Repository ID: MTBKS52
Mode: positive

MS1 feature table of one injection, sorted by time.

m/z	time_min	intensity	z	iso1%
678.698	16.64	4.1e1	-	-
660.646	16.64	3.8e1	-	-
510.505	16.64	3.3e1	-	-
581.583	16.64	3.2e1	-	-
273.171	16.64	2.2e1	-	-
537.516	16.64	2.1e1	-	-
513.405	16.64	1.3e1	-	-
505.442	16.64	1.2e1	-	-
568.587	16.65	4.9e1	-	-
565.551	16.65	3.5e1	-	-
690.670	16.65	3.3e1	-	-
524.522	16.65	3.1e1	-	-
556.586	16.65	2.4e1	-	-
355.279	16.65	2.0e1	-	-
523.499	16.65	1.8e1	-	-
250.181	16.65	1.6e1	-	-
129.988	16.65	1.6e1	-	-
616.585	16.66	4.1e1	-	-
605.578	16.66	3.7e1	-	-
643.581	16.66	2.6e1	-	-
694.711	16.66	2.4e1	-	-
598.547	16.66	2.4e1	-	-
686.659	16.66	2.3e1	-	-
641.565	16.66	1.8e1	-	-
436.348	16.67	5.1e1	-	-
567.564	16.67	3.0e1	-	-
508.481	16.67	2.6e1	-	-
584.607	16.67	1.4e1	-	-
557.465	16.67	1.3e1	-	-
726.645	16.67	1.3e1	-	-
415.288	16.68	4.9e1	-	-
614.552	16.68	3.6e1	-	-
638.655	16.68	3.4e1	-	-
591.567	16.68	3.4e1	-	-
674.655	16.68	3.3e1	-	-
600.552	16.68	2.8e1	-	-
545.475	16.68	1.8e1	-	-
105.958	16.68	1.7e1	-	-
167.035	16.68	5.0e1	-	-
621.602	16.68	3.8e1	-	-
676.673	16.68	3.5e1	-	-
600.541	16.68	3.1e1	-	-
663.475	16.68	3.0e1	-	-
443.327	16.68	2.4e1	-	-
559.498	16.68	2.0e1	-	-
409.282	16.68	1.2e1	-	-
498.405	16.68	1.2e1	-	-
693.728	16.68	9.1e0	-	-
146.987	16.69	3.1e1	-	-
112.086	16.69	1.7e1	-	-
102.091	16.69	1.7e1	-	-
525.523	16.69	1.6e1	-	-
136.024	16.69	1.4e1	-	-
672.631	16.70	4.1e1	-	-
664.669	16.70	4.1e1	-	-
586.521	16.70	2.6e1	-	-
718.715	16.70	2.5e1	-	-
637.650	16.70	2.4e1	-	-
459.330	16.70	1.7e1	-	-
610.183	16.70	1.4e1	-	-
384.351	16.70	1.2e1	-	-
568.575	16.71	4.8e1	-	-
603.565	16.71	3.9e1	-	-
644.610	16.71	3.4e1	-	-
647.626	16.71	2.6e1	-	-
627.555	16.71	2.6e1	-	-
547.491	16.71	2.5e1	-	-
261.142	16.71	2.4e1	-	-
512.523	16.71	2.1e1	-	-
724.672	16.71	2.0e1	-	-
483.454	16.71	1.3e1	-	-
678.681	16.72	3.6e1	-	-
567.556	16.72	3.4e1	-	-
589.550	16.72	2.8e1	-	-
723.664	16.72	1.5e1	-	-
619.592	16.73	3.7e1	-	-
554.565	16.73	3.5e1	-	-
536.521	16.73	2.9e1	-	-
706.701	16.73	2.5e1	-	-
129.992	16.73	2.1e1	-	-
498.505	16.73	1.8e1	-	-
709.660	16.73	1.7e1	-	-
504.448	16.73	1.3e1	-	-
530.454	16.73	1.3e1	-	-
170.102	16.73	1.2e1	-	-
500.513	16.73	1.2e1	-	-
604.574	16.73	5.1e1	-	-
610.620	16.73	4.8e1	1	53
616.575	16.73	3.6e1	-	-
588.551	16.73	3.4e1	-	-
553.550	16.73	2.8e1	-	-
570.591	16.73	2.8e1	-	-
597.634	16.73	2.7e1	-	-
521.489	16.73	2.4e1	-	-
528.549	16.73	1.7e1	-	-
692.687	16.74	2.8e1	-	-
415.295	16.74	2.7e1	-	-
657.590	16.74	2.4e1	-	-
700.668	16.74	2.3e1	-	-
598.538	16.74	2.0e1	-	-
737.685	16.74	1.2e1	-	-
578.560	16.75	5.1e1	-	-
635.622	16.75	3.6e1	-	-
617.577	16.75	3.6e1	-	-
587.526	16.75	2.6e1	-	-
535.505	16.75	2.2e1	-	-
484.488	16.75	1.9e1	-	-
339.354	16.75	1.4e1	-	-
513.418	16.75	1.4e1	-	-
646.621	16.76	4.7e1	-	-
601.540	16.76	3.5e1	-	-
638.659	16.76	3.3e1	-	-
574.528	16.76	3.3e1	-	-
635.637	16.76	3.1e1	-	-
670.620	16.76	2.5e1	-	-
573.512	16.76	2.4e1	-	-
655.598	16.76	2.4e1	-	-
698.661	16.76	2.4e1	-	-
327.252	16.76	1.9e1	-	-
621.420	16.76	1.6e1	-	-
512.418	16.76	9.4e0	-	-
662.645	16.77	4.6e1	-	-
664.680	16.77	4.2e1	-	-
652.680	16.77	3.4e1	-	-
588.541	16.77	3.1e1	-	-
575.538	16.77	2.6e1	-	-
539.531	16.77	2.4e1	-	-
533.477	16.77	1.8e1	-	-
735.737	16.77	1.5e1	-	-
632.612	16.78	4.6e1	-	-
579.560	16.78	4.3e1	-	-
666.667	16.78	3.3e1	-	-
589.555	16.78	2.8e1	-	-
649.664	16.78	2.1e1	-	-
509.481	16.78	1.9e1	-	-
486.491	16.78	9.1e0	-	-
676.674	16.79	4.1e1	1	57
551.529	16.79	3.6e1	-	-
532.484	16.79	2.5e1	-	-
641.568	16.79	2.4e1	-	-
612.646	16.79	2.3e1	-	-
496.496	16.79	2.3e1	-	-
500.518	16.79	1.5e1	-	-
545.482	16.79	2.6e1	-	-
528.544	16.79	1.8e1	-	-
625.547	16.79	1.8e1	-	-
505.448	16.79	1.7e1	-	-
468.392	16.79	1.2e1	-	-
149.936	16.79	1.2e1	-	-
564.554	16.80	5.1e1	-	-
550.538	16.80	4.9e1	-	-
357.265	16.80	4.5e1	-	-
658.625	16.80	4.3e1	-	-
547.496	16.80	3.3e1	-	-
642.597	16.80	2.6e1	-	-
510.504	16.80	2.5e1	-	-
716.709	16.80	2.4e1	-	-
443.330	16.80	2.3e1	-	-
498.500	16.80	2.3e1	-	-
671.611	16.80	2.1e1	-	-
679.709	16.80	1.9e1	-	-
494.464	16.80	1.9e1	-	-
697.650	16.80	1.8e1	-	-
511.509	16.80	1.6e1	-	-
582.601	16.81	4.7e1	-	-
445.317	16.81	3.2e1	-	-
637.650	16.81	2.7e1	-	-
691.674	16.81	2.4e1	-	-
689.541	16.81	2.1e1	-	-
751.503	16.81	2.0e1	-	-
707.506	16.81	1.7e1	-	-
396.339	16.81	1.5e1	-	-
687.448	16.81	1.1e1	-	-
536.513	16.82	4.8e1	-	-
526.533	16.82	3.3e1	-	-
524.518	16.82	3.2e1	-	-
633.611	16.82	3.2e1	-	-
549.520	16.82	2.9e1	-	-
507.468	16.82	2.2e1	-	-
557.479	16.82	2.2e1	-	-
707.492	16.82	2.1e1	-	-
617.578	16.83	3.2e1	-	-
684.632	16.83	2.8e1	-	-
704.708	16.83	2.7e1	-	-
613.541	16.83	2.2e1	-	-
570.593	16.83	2.2e1	-	-
273.175	16.83	1.9e1	-	-
599.534	16.83	1.9e1	-	-
557.091	16.84	3.5e1	-	-
647.620	16.84	3.5e1	-	-
579.568	16.84	3.4e1	-	-
385.290	16.84	3.2e1	-	-
535.492	16.84	3.0e1	-	-
751.511	16.84	2.5e1	-	-
217.105	16.84	2.4e1	-	-
341.269	16.84	2.3e1	-	-
597.620	16.84	2.0e1	-	-
542.568	16.84	2.0e1	-	-
682.635	16.84	1.9e1	-	-
393.299	16.84	4.7e1	-	-
562.537	16.84	4.3e1	-	-
565.545	16.84	3.6e1	-	-
575.529	16.84	2.9e1	-	-
730.727	16.84	1.9e1	-	-
124.091	16.84	1.6e1	-	-
477.420	16.84	1.6e1	-	-
664.463	16.84	1.4e1	-	-
630.598	16.85	3.9e1	-	-
691.530	16.85	2.8e1	-	-
600.540	16.85	2.6e1	-	-
544.126	16.85	1.7e1	-	-
732.724	16.85	1.3e1	-	-
236.985	16.85	1.1e1	-	-
595.599	16.86	4.4e1	-	-
651.670	16.86	2.8e1	-	-
459.335	16.86	1.7e1	-	-
553.191	16.86	1.7e1	-	-
103.958	16.86	1.7e1	-	-
661.652	16.87	3.0e1	-	-
520.480	16.87	2.5e1	-	-
654.600	16.87	2.5e1	-	-
585.502	16.87	1.8e1	-	-
514.537	16.87	1.7e1	-	-
610.627	16.88	5.2e1	-	-
632.604	16.88	5.0e1	1	60
624.635	16.88	4.9e1	-	-
591.566	16.88	4.4e1	-	-
643.587	16.88	4.1e1	-	-
536.507	16.88	3.7e1	-	-
671.622	16.88	2.2e1	-	-
570.471	16.88	2.1e1	-	-
531.469	16.88	1.8e1	-	-
711.644	16.88	1.8e1	-	-
744.727	16.88	1.7e1	-	-
619.445	16.88	1.4e1	-	-
628.574	16.89	3.5e1	-	-
443.337	16.89	2.4e1	-	-
549.513	16.89	2.3e1	-	-
496.490	16.89	2.0e1	-	-
147.935	16.89	1.1e1	-	-
605.571	16.90	3.9e1	-	-
542.561	16.90	2.0e1	-	-
558.499	16.90	1.5e1	-	-
648.643	16.90	4.6e1	-	-
567.565	16.90	4.5e1	-	-
445.322	16.90	3.0e1	-	-
546.506	16.90	2.4e1	-	-
663.650	16.91	3.7e1	-	-
718.706	16.91	3.7e1	-	-
674.658	16.91	3.5e1	-	-
647.614	16.91	3.4e1	-	-
526.544	16.91	3.2e1	-	-
659.623	16.91	3.0e1	-	-
313.239	16.91	2.8e1	-	-
556.569	16.91	2.8e1	-	-
520.490	16.91	2.3e1	-	-
415.294	16.91	2.1e1	-	-
464.408	16.91	1.9e1	-	-
505.436	16.91	1.9e1	-	-
494.473	16.91	1.4e1	-	-
529.439	16.91	1.4e1	-	-
662.661	16.92	4.9e1	-	-
619.591	16.92	4.4e1	-	-
616.574	16.92	4.3e1	-	-
658.633	16.92	3.9e1	-	-
589.551	16.92	3.6e1	-	-
685.641	16.92	3.1e1	-	-
763.528	16.92	1.9e1	-	-
770.717	16.92	1.3e1	-	-
686.647	16.93	3.4e1	-	-
656.598	16.93	3.0e1	-	-
551.527	16.93	3.0e1	-	-
473.348	16.93	2.6e1	-	-
129.992	16.93	2.1e1	-	-
265.963	16.93	1.7e1	-	-
226.959	16.93	9.1e0	-	-
532.494	16.94	2.1e1	-	-
560.518	16.95	3.9e1	-	-
637.627	16.95	3.7e1	-	-
544.486	16.95	1.9e1	-	-
507.473	16.95	1.6e1	-	-
509.485	16.95	1.5e1	-	-
215.127	16.95	1.3e1	-	-
602.564	16.95	4.5e1	-	-
642.594	16.95	2.9e1	-	-
587.521	16.95	2.9e1	-	-
665.678	16.95	2.9e1	-	-
657.603	16.95	2.8e1	-	-
750.525	16.95	2.0e1	-	-
518.477	16.95	2.0e1	-	-
585.495	16.95	1.9e1	-	-
702.546	16.95	1.8e1	-	-
712.669	16.95	1.7e1	-	-
491.435	16.95	1.6e1	-	-
630.590	16.96	3.6e1	-	-
586.529	16.96	3.2e1	-	-
539.523	16.96	2.7e1	-	-
613.542	16.96	2.7e1	-	-
687.653	16.96	1.9e1	-	-
526.427	16.96	1.9e1	-	-
583.500	16.96	1.5e1	-	-
575.531	16.97	3.8e1	-	-
690.683	16.97	3.6e1	-	-
563.528	16.97	3.1e1	-	-
313.235	16.97	2.9e1	-	-
688.667	16.97	2.8e1	-	-
573.513	16.97	2.7e1	-	-
541.556	16.97	1.4e1	-	-
555.444	16.97	1.4e1	-	-
958.552	16.97	1.4e1	-	-
445.311	16.98	3.1e1	-	-
655.595	16.98	2.9e1	-	-
701.667	16.98	1.6e1	-	-
499.405	16.98	1.6e1	-	-
512.514	16.99	2.5e1	-	-
569.580	16.99	2.1e1	-	-
525.524	17.00	1.9e1	-	-
284.188	17.01	3.5e1	-	-
393.306	17.01	2.7e1	-	-
951.559	17.01	2.1e1	-	-
685.443	17.01	5.0e1	-	-
638.650	17.01	4.5e1	-	-
645.606	17.01	4.4e1	-	-
615.551	17.01	4.0e1	-	-
226.185	17.01	3.1e1	-	-
698.663	17.01	2.9e1	-	-
457.346	17.01	1.7e1	-	-
591.435	17.01	1.2e1	-	-
630.602	17.02	5.2e1	-	-
665.670	17.02	3.1e1	-	-
619.444	17.02	2.7e1	-	-
961.579	17.02	2.4e1	-	-
327.257	17.02	1.9e1	-	-
410.355	17.02	1.6e1	-	-
614.529	17.03	4.4e1	-	-
664.680	17.03	4.2e1	-	-
700.667	17.03	3.6e1	-	-
651.647	17.03	3.5e1	-	-
689.678	17.03	3.2e1	-	-
429.314	17.03	3.1e1	-	-
663.474	17.03	2.9e1	-	-
402.291	17.03	1.7e1	-	-
514.542	17.03	1.4e1	-	-
526.536	17.04	4.4e1	-	-
577.541	17.04	4.4e1	-	-
313.242	17.04	3.2e1	-	-
658.629	17.05	4.7e1	-	-
522.504	17.05	3.9e1	-	-
546.495	17.05	3.3e1	-	-
341.273	17.05	2.4e1	-	-
371.277	17.05	2.2e1	-	-
621.438	17.05	1.9e1	-	-
643.591	17.06	3.7e1	-	-
510.497	17.06	3.6e1	-	-
669.614	17.06	3.3e1	-	-
710.679	17.06	2.9e1	-	-
543.452	17.06	2.5e1	-	-
667.605	17.06	2.3e1	-	-
484.386	17.06	1.8e1	-	-
414.277	17.06	1.4e1	-	-
540.539	17.06	4.9e1	-	-
536.517	17.06	4.8e1	-	-
720.701	17.06	4.6e1	-	-
146.985	17.06	4.3e1	-	-
524.520	17.06	4.0e1	-	-
642.597	17.06	4.0e1	-	-
657.592	17.06	3.8e1	-	-
537.521	17.06	3.4e1	-	-
585.513	17.06	3.1e1	-	-
734.727	17.06	3.0e1	-	-
698.641	17.06	3.0e1	-	-
533.481	17.06	2.4e1	-	-
498.494	17.06	1.7e1	-	-
617.580	17.07	5.0e1	-	-
716.710	17.07	3.5e1	-	-
687.656	17.07	3.3e1	-	-
584.611	17.07	3.1e1	-	-
705.518	17.07	2.3e1	-	-
545.474	17.07	2.2e1	-	-
611.525	17.07	2.1e1	-	-
261.137	17.07	1.8e1	-	-
445.324	17.08	4.3e1	-	-
708.706	17.08	3.6e1	-	-
534.507	17.08	3.6e1	-	-
419.318	17.08	3.2e1	-	-
581.577	17.09	5.0e1	-	-
603.567	17.09	4.7e1	-	-
575.522	17.09	3.6e1	-	-
601.535	17.09	3.6e1	-	-
441.307	17.09	3.2e1	-	-
521.485	17.09	3.2e1	-	-
217.108	17.09	3.1e1	-	-
639.666	17.09	2.1e1	-	-
485.358	17.09	2.0e1	-	-
304.979	17.09	1.5e1	-	-
527.538	17.09	1.2e1	-	-
553.553	17.10	4.5e1	-	-
561.516	17.10	4.2e1	-	-
535.497	17.10	3.8e1	-	-
696.644	17.10	3.5e1	-	-
